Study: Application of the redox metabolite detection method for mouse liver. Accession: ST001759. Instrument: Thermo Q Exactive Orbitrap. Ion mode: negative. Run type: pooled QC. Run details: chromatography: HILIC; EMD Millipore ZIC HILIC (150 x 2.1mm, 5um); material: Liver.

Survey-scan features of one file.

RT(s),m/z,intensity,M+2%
862,312.172,3.2e4,-
863,503.055,2.1e5,-
863,458.903,1.6e5,-
863,364.991,1.1e5,-
863,259.984,1.1e5,-
863,152.989,9.9e4,-
863,351.057,9.6e4,-
863,426.938,9.3e4,-
863,286.060,8.3e4,-
863,460.901,8.2e4,-
863,199.983,8.2e4,-
863,304.061,7.7e4,-
863,346.056,6.4e4,-
863,295.885,6.0e4,-
863,286.920,4.9e4,-
863,71.014,4.9e4,-
863,260.993,4.6e4,-
863,332.063,4.1e4,-
863,362.994,4.0e4,-
863,340.125,3.8e4,-
863,416.947,3.3e4,-
863,221.182,3.0e4,-
865,116.035,2.7e4,-
868,156.943,2.5e5,-
869,220.147,3.9e4,-
869,150.002,3.6e4,-
869,197.958,2.7e4,-
869,159.066,2.6e4,-
871,257.982,1.6e5,-
871,458.903,1.5e5,42
871,128.035,1.4e5,-
871,503.055,1.3e5,-
871,198.990,1.0e5,-
871,351.057,8.9e4,-
871,364.991,7.9e4,-
871,286.060,7.8e4,-
871,177.029,6.1e4,-
871,259.985,5.7e4,-
871,346.056,4.7e4,-
871,426.938,4.4e4,-
871,332.063,3.6e4,-
871,340.125,3.3e4,-
871,304.061,3.3e4,-
871,86.025,2.9e4,-
871,276.987,2.6e4,-
872,166.054,8.8e4,-
872,162.957,2.9e4,-
874,90.971,2.5e5,-
874,183.968,3.4e4,-
875,93.019,3.6e4,-
877,199.098,2.9e4,-
878,257.982,1.3e5,-
878,458.903,1.3e5,-
878,503.055,1.1e5,-
878,124.007,8.7e4,-
878,460.901,6.3e4,-
878,286.060,6.0e4,-
878,351.058,5.6e4,-
878,259.985,3.7e4,-
878,426.938,3.7e4,-
878,332.063,3.6e4,-
878,416.948,3.4e4,-
878,304.061,3.4e4,-
878,235.954,2.6e4,-
879,364.991,5.3e4,-
880,152.989,3.9e4,-
883,220.936,3.1e4,-
884,182.010,3.0e4,-
884,144.976,2.5e4,-
886,213.982,2.2e5,-
886,410.960,2.1e5,8
886,173.105,4.5e4,-
887,306.985,2.0e5,-
887,364.991,4.6e4,-
887,397.964,3.9e4,-
887,137.967,2.6e4,-
889,96.977,6.1e4,-
889,93.019,2.8e4,-
890,87.045,1.3e5,-
890,183.113,4.0e4,-
893,396.971,2.7e4,-
898,93.001,4.3e4,-
898,152.927,2.6e4,-
899,115.076,2.9e5,-
899,156.943,2.5e5,-
899,396.961,2.3e5,-
899,503.055,7.1e4,-
899,286.060,5.4e4,-
899,346.056,3.9e4,-
899,364.991,3.8e4,-
899,93.019,2.8e4,-
899,304.061,2.7e4,-
901,121.030,2.9e5,-
901,162.961,1.5e5,-
904,87.045,1.4e5,-
904,246.930,6.2e4,-
904,394.851,3.6e4,-
905,235.121,4.9e4,-
907,306.986,2.4e5,6
907,257.982,8.8e4,-
907,364.991,7.9e4,-
907,124.007,7.0e4,-
907,458.903,4.9e4,-
907,503.055,4.8e4,-
907,286.060,4.5e4,-
907,326.188,4.0e4,-
907,177.029,4.0e4,-
907,346.056,3.1e4,-
907,145.123,3.1e4,-
907,149.010,3.0e4,-
907,426.938,2.9e4,-
907,140.035,2.9e4,-
907,171.007,2.8e4,-
907,332.062,2.7e4,-
907,259.984,2.5e4,-
908,100.986,2.2e5,-
910,96.977,6.5e4,-
914,503.055,3.7e4,-
914,396.971,3.1e4,-
914,332.062,3.0e4,-
916,416.948,3.3e4,-
916,94.993,1.4e5,-
916,458.903,3.0e4,-
916,96.960,2.8e4,-
919,93.019,2.7e4,-
919,166.023,2.6e4,-
920,220.936,3.0e4,-
922,251.016,3.8e4,-
923,115.076,2.9e5,-
923,80.965,1.3e5,-
923,96.977,5.6e4,-
923,238.889,3.5e4,-
923,194.940,3.1e4,-
923,168.013,2.7e4,-
925,148.962,3.1e4,-
925,280.905,2.5e4,-
926,149.097,3.5e4,-
926,458.903,3.3e4,-
926,107.050,3.1e4,-
929,141.019,2.6e4,-
931,310.878,4.0e4,-
932,204.913,6.6e4,-
937,180.958,7.2e4,-
939,166.958,2.5e4,-
940,96.978,6.2e4,-
940,400.868,2.8e4,-
943,93.019,3.5e4,-
943,221.182,2.6e4,-
945,288.887,2.6e4,-
948,115.076,2.7e5,-
948,334.897,5.2e4,-
948,137.967,2.6e4,-
949,306.985,7.2e4,-
949,100.986,1.9e5,-
949,257.981,5.0e4,-
949,123.902,3.8e4,-
949,312.914,3.3e4,-
949,416.947,3.0e4,-
954,224.083,3.8e4,-
954,93.019,3.5e4,-
955,257.982,4.3e4,-
955,295.885,3.7e4,-
957,306.986,1.1e5,-
957,124.007,4.0e4,-
957,105.936,3.2e4,-
957,114.020,2.6e4,-
958,117.056,2.7e4,-
964,306.985,1.1e5,9
964,364.991,4.2e4,-
964,135.030,1.6e5,-
964,257.981,5.9e4,-
964,282.252,5.9e4,-
964,416.947,3.3e4,-
964,340.204,3.1e4,-
964,122.033,2.9e4,-
964,224.916,2.6e4,-
964,503.055,2.5e4,-
967,221.182,3.0e4,-
970,96.977,6.3e4,-
972,183.103,2.6e4,-
973,121.030,3.0e5,-
975,156.943,2.4e5,-
975,93.019,2.8e4,-
975,296.883,2.7e4,-
976,222.915,2.1e5,-
978,182.010,2.8e4,-
984,148.962,2.7e4,-
987,257.981,2.8e4,-
987,124.007,2.5e4,-
988,90.971,2.2e5,-
988,227.071,3.0e4,-
988,149.010,2.7e4,-
993,115.076,3.1e5,-
994,121.030,2.7e5,-
1003,144.976,2.5e4,-
1005,162.961,1.3e5,-
1006,303.975,3.4e4,-
1006,194.940,2.9e4,-
1006,235.954,2.9e4,-
1006,294.179,2.8e4,-
